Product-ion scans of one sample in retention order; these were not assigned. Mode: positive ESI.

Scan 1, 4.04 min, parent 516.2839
(513.7776, 4) / (516.2830, 100)

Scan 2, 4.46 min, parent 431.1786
(124.9371, 15) / (185.1145, 5) / (287.0634, 13) / (288.0655, 1) / (431.1783, 100)

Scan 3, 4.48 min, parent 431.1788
(124.9377, 18) / (142.9482, 1) / (185.1145, 6) / (186.1164, 1) / (287.0640, 15) / (288.0655, 2) / (375.1204, 1) / (431.1787, 100)

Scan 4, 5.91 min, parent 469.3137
(129.0516, 5) / (171.0655, 13) / (173.0776, 7) / (259.1140, 33) / (260.1191, 7) / (467.3025, 10) / (469.3147, 100)

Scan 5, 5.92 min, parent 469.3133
(80.9471, 2) / (129.0508, 3) / (171.0614, 9) / (173.0771, 7) / (215.0894, 8) / (259.1163, 38) / (260.1186, 5) / (261.1281, 2) / (321.2386, 5) / (365.2625, 3) / (467.3006, 6) / (469.3142, 100)

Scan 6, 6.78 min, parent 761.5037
(128.9541, 1) / (140.0679, 1) / (226.9489, 1) / (759.4702, 1) / (761.5014, 100)

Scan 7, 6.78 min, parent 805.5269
(158.9648, 2) / (226.9521, 2) / (805.5273, 100)

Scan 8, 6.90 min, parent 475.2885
(227.2003, 9) / (473.3386, 2) / (475.2878, 100)

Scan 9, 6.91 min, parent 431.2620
(90.9746, 5) / (158.9619, 5) / (196.0870, 4) / (227.2014, 52) / (228.2055, 4) / (309.2708, 6) / (428.7495, 4) / (429.3159, 11) / (431.2617, 100)

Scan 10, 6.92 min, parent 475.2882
(227.2002, 12) / (274.1610, 4) / (473.3451, 13) / (475.2896, 100)

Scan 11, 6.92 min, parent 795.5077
(795.5079, 100)

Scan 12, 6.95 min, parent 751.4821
(619.4061, 1) / (751.4818, 100)

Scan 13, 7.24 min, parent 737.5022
(200.9494, 4) / (326.8965, 4) / (737.5029, 100)

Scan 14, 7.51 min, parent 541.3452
(158.9631, 10) / (200.9510, 22) / (311.2961, 6) / (541.3429, 100)

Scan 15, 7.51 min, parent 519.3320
(200.9550, 3) / (516.3231, 3) / (517.3665, 7) / (519.3335, 100)

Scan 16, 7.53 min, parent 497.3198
(90.9752, 3) / (128.9546, 2) / (158.9637, 3) / (226.9522, 3) / (497.3176, 100)

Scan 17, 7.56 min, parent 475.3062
(473.2979, 2) / (475.3054, 100)

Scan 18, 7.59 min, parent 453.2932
(80.9485, 3) / (453.2926, 100)

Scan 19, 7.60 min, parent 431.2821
(128.9548, 4) / (226.9505, 6) / (311.2952, 13) / (431.2810, 100)

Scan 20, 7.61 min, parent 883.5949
(158.9634, 15) / (216.9216, 11) / (218.9186, 5) / (226.9503, 15) / (336.9256, 5) / (883.6000, 100)

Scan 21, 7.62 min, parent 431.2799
(90.9763, 13) / (158.9627, 18) / (170.0922, 9) / (226.9482, 27) / (311.2912, 16) / (431.2789, 100)

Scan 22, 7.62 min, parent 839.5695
(226.9512, 2) / (362.9314, 1) / (430.9092, 1) / (839.5707, 100)

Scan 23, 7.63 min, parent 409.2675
(409.2663, 100) / (409.7664, 24)

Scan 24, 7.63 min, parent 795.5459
(226.9512, 1) / (795.5439, 100)

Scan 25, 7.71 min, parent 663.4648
(200.9516, 1) / (663.4650, 100)

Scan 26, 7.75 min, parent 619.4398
(289.9451, 1) / (331.9542, 1) / (351.9630, 1) / (393.9715, 2) / (395.9654, 1) / (413.9783, 1) / (415.9735, 1) / (455.9884, 2) / (457.9829, 1) / (475.9942, 2) / (477.9890, 4) / (540.0066, 11) / (541.0120, 1) / (558.0170, 3) / (619.4398, 100)

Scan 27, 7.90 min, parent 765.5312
(140.0684, 4) / (158.9654, 8) / (216.9211, 7) / (226.9519, 16) / (358.8607, 4) / (765.5336, 100)

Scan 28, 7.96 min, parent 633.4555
(158.9629, 5) / (226.9500, 8) / (304.2628, 3) / (307.2649, 3) / (353.2689, 1) / (633.4565, 100)

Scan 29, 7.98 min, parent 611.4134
(158.9645, 3) / (200.9529, 19) / (226.9547, 3) / (336.9283, 2) / (611.4130, 100)

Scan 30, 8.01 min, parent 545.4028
(90.9778, 5) / (216.9227, 11) / (545.4017, 100)

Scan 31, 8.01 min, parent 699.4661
(200.9513, 7) / (226.9512, 15) / (699.4684, 100)

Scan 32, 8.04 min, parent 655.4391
(128.9532, 5) / (190.9252, 11) / (200.9537, 9) / (216.9201, 5) / (226.9528, 6) / (655.4412, 100)

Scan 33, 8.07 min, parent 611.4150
(128.9523, 10) / (200.9509, 34) / (226.9532, 5) / (336.9264, 5) / (609.3961, 5) / (611.4125, 100)

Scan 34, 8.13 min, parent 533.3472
(200.9527, 28) / (531.3506, 4) / (531.3884, 6) / (533.3491, 100)

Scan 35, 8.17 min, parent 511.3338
(128.9510, 6) / (509.2651, 5) / (511.3354, 100)

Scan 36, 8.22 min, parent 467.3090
(90.9768, 6) / (128.9563, 5) / (200.9595, 5) / (467.3079, 100)

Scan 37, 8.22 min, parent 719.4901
(174.9564, 1) / (200.9506, 3) / (226.9549, 2) / (264.9279, 2) / (310.9239, 2) / (378.9176, 1) / (719.4920, 100)

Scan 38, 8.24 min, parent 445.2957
(90.9778, 12) / (445.2950, 100)

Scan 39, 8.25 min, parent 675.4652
(140.0651, 1) / (158.9626, 2) / (200.9532, 15) / (216.9231, 3) / (226.9501, 3) / (336.9278, 4) / (404.9110, 2) / (675.4654, 100)

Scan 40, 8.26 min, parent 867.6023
(158.9632, 4) / (200.9521, 4) / (216.9246, 2) / (226.9491, 3) / (264.9242, 2) / (326.8928, 3) / (336.9209, 2) / (867.6032, 100)

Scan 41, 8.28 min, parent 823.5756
(158.9637, 1) / (200.9542, 1) / (216.9218, 1) / (226.9521, 1) / (352.9074, 1) / (823.5757, 100)

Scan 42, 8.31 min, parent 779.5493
(158.9618, 1) / (226.9510, 1) / (301.2106, 1) / (779.5498, 100)

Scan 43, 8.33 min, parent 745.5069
(200.9518, 3) / (216.9230, 1) / (226.9526, 2) / (336.9277, 1) / (401.2909, 1) / (745.5075, 100)

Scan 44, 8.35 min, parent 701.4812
(158.9666, 1) / (226.9509, 2) / (701.4811, 100)

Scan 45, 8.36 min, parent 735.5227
(158.9660, 1) / (200.9516, 3) / (216.9220, 2) / (264.9325, 1) / (735.5234, 100)

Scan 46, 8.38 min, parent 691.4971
(158.9633, 1) / (200.9542, 1) / (216.9201, 1) / (226.9508, 2) / (691.4977, 100)

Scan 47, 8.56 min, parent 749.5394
(90.9740, 3) / (158.9636, 8) / (200.9528, 6) / (216.9271, 10) / (218.9211, 4) / (226.9515, 13) / (228.2000, 3) / (352.8938, 4) / (656.8231, 3) / (749.5380, 100)

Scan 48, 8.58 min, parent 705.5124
(90.9785, 2) / (158.9654, 9) / (226.9523, 14) / (644.0111, 2) / (705.5115, 100)

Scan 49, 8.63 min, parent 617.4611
(158.9630, 4) / (267.9394, 4) / (269.9383, 5) / (287.9487, 3) / (289.9419, 5) / (331.9554, 9) / (351.9590, 4) / (353.9561, 5) / (393.9694, 13) / (413.9769, 6) / (415.9695, 8) / (455.9870, 10) / (457.9810, 5) / (475.9949, 16) / (477.9909, 17) / (540.0076, 53) / (558.0165, 21) / (617.4610, 100)

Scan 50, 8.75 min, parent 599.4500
(158.9688, 2) / (200.9518, 14) / (283.2633, 2) / (312.3224, 2) / (336.9264, 1) / (597.4328, 3) / (599.4493, 100)

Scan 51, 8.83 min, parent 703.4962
(128.9532, 2) / (158.9671, 7) / (216.9210, 3) / (226.9522, 23) / (294.9388, 2) / (362.9322, 4) / (430.9168, 3) / (703.4982, 100)

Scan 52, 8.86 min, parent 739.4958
(158.9648, 5) / (200.9532, 12) / (226.9519, 13) / (336.9236, 6) / (404.9111, 3) / (708.9578, 4) / (737.4640, 3) / (737.5099, 3) / (739.4944, 100)

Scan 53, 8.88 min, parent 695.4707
(128.9543, 1) / (158.9627, 4) / (200.9539, 2) / (216.9243, 5) / (218.9180, 2) / (226.9532, 7) / (329.2455, 1) / (352.9034, 2) / (664.4335, 2) / (693.4626, 1) / (695.4702, 100)

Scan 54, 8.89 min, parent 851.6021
(226.9521, 7) / (310.9280, 4) / (329.2461, 4) / (378.9168, 4) / (446.8984, 4) / (582.8829, 3) / (849.0893, 3) / (851.6070, 100)

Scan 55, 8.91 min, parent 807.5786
(158.9640, 2) / (200.9532, 6) / (216.9234, 2) / (226.9481, 3) / (336.9276, 3) / (404.9290, 1) / (420.8860, 1) / (472.9025, 1) / (807.5795, 100)

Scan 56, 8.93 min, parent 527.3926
(158.9678, 7) / (184.8826, 7) / (200.9531, 11) / (252.8747, 5) / (524.3529, 7) / (525.2839, 8) / (527.3920, 100)

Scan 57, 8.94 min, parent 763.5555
(90.9767, 1) / (158.9645, 3) / (216.9240, 3) / (218.9209, 1) / (226.9502, 11) / (294.9368, 2) / (352.9074, 2) / (362.9218, 1) / (763.5540, 100)

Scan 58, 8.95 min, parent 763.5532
(90.9783, 4) / (158.9639, 6) / (216.9243, 10) / (218.9220, 6) / (226.9519, 20) / (294.9400, 3) / (352.9018, 6) / (362.9292, 3) / (420.8900, 4) / (763.5530, 100)

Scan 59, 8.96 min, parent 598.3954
(64.9769, 5) / (158.9653, 8) / (190.9242, 12) / (200.9519, 54) / (226.9516, 10) / (258.9088, 7) / (326.9027, 6) / (596.5995, 11) / (598.3981, 100)

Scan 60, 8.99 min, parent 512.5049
(88.0740, 5) / (128.9517, 9) / (184.8893, 9) / (228.2288, 7) / (242.8466, 5) / (252.8747, 6) / (256.2649, 100) / (257.2646, 19) / (274.2703, 8) / (283.2635, 68) / (284.2685, 22) / (509.3821, 32) / (510.3867, 25) / (512.5066, 82)

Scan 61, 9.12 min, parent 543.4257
(158.9641, 2) / (184.8895, 1) / (200.9508, 11) / (216.9200, 1) / (226.8753, 2) / (226.9533, 2) / (252.8764, 2) / (256.2659, 1) / (284.2702, 1) / (294.8737, 1) / (311.2979, 1) / (540.5298, 1) / (541.5399, 1) / (543.4232, 100)

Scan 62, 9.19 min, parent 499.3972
(90.9757, 10) / (158.9629, 13) / (184.8890, 9) / (226.9521, 15) / (227.9565, 2) / (242.8478, 2) / (252.8750, 4) / (497.2547, 2) / (499.3981, 100)

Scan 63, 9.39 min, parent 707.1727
(158.9647, 10) / (200.9516, 49) / (216.9224, 8) / (226.9508, 22) / (227.9532, 5) / (228.9583, 5) / (232.9116, 4) / (242.8461, 5) / (242.9426, 9) / (310.8369, 5) / (310.9279, 6) / (336.9281, 8) / (346.7916, 6) / (436.8770, 5) / (707.1718, 100)

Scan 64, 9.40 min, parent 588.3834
(158.9620, 6) / (184.8887, 15) / (185.8909, 4) / (190.9226, 5) / (200.9519, 22) / (216.9238, 6) / (226.9470, 6) / (250.8773, 7) / (252.8765, 17) / (320.8650, 11) / (588.3848, 100)

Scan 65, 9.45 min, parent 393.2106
(90.9738, 6) / (184.8867, 10) / (393.2092, 100)

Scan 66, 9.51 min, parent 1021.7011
(90.9764, 8) / (158.9650, 15) / (200.9511, 18) / (216.9232, 7) / (226.9509, 50) / (310.9248, 6) / (336.9286, 21) / (362.9221, 9) / (420.8697, 7) / (582.8824, 9) / (1021.6985, 100)

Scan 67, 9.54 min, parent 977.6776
(158.9643, 4) / (200.9531, 4) / (226.9520, 14) / (294.9418, 2) / (310.9329, 1) / (336.9271, 4) / (362.9281, 5) / (368.8877, 2) / (378.9150, 1) / (430.8360, 1) / (430.9113, 5) / (446.9028, 2) / (472.8995, 2) / (498.8994, 2) / (504.8585, 1) / (566.8842, 2) / (708.8233, 1) / (977.6766, 100)

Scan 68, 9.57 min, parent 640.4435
(90.9750, 4) / (158.9662, 6) / (174.9510, 6) / (200.9514, 35) / (216.9294, 5) / (226.9480, 7) / (283.2651, 18) / (311.2942, 12) / (346.7862, 4) / (638.6072, 11) / (640.4434, 100)

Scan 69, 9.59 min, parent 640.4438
(90.9796, 5) / (158.9630, 11) / (174.9512, 7) / (200.9528, 35) / (216.9212, 7) / (226.9521, 7) / (242.9423, 5) / (252.8833, 5) / (283.2651, 16) / (298.9777, 5) / (310.8335, 5) / (311.2951, 10) / (320.8639, 6) / (336.9328, 7) / (378.9141, 5) / (637.1328, 5) / (638.6017, 7) / (640.4458, 100)

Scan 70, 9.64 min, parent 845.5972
(200.9532, 1) / (226.9524, 1) / (845.5967, 100)

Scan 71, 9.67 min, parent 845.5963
(158.9638, 5) / (174.9529, 2) / (190.9207, 1) / (200.9526, 12) / (216.9223, 3) / (226.9520, 10) / (232.9104, 2) / (326.9030, 1) / (336.9254, 3) / (352.8951, 2) / (368.8851, 3) / (370.8867, 2) / (378.9141, 3) / (404.9080, 1) / (436.8709, 2) / (446.8109, 1) / (472.8987, 1) / (845.5969, 100)

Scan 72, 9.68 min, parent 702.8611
(90.9742, 8) / (158.9632, 26) / (174.9510, 3) / (184.8867, 4) / (200.9529, 13) / (226.8837, 3) / (226.9514, 100) / (227.9509, 4) / (294.8666, 9) / (294.9410, 3) / (362.8480, 5) / (362.9288, 17) / (430.9098, 7) / (700.4449, 3)

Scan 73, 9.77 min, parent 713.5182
(713.5181, 100)

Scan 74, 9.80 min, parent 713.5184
(90.9769, 3) / (158.9640, 2) / (174.9512, 1) / (184.8902, 1) / (200.9512, 4) / (216.9230, 2) / (218.9221, 1) / (226.9517, 5) / (242.9384, 1) / (310.8318, 1) / (310.9275, 2) / (352.8994, 1) / (378.8253, 1) / (378.9200, 2) / (446.9028, 1) / (513.3408, 1) / (587.5573, 1) / (713.5176, 100)

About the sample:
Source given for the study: Marine Sediment
Acquired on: impact
Run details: method: C18 RP-UHPLC, positive mode, Bruker maXis Impact; extract: 50% methanol; material: marine reef sediment
Title: SEED Sediment Samples Dec 2018
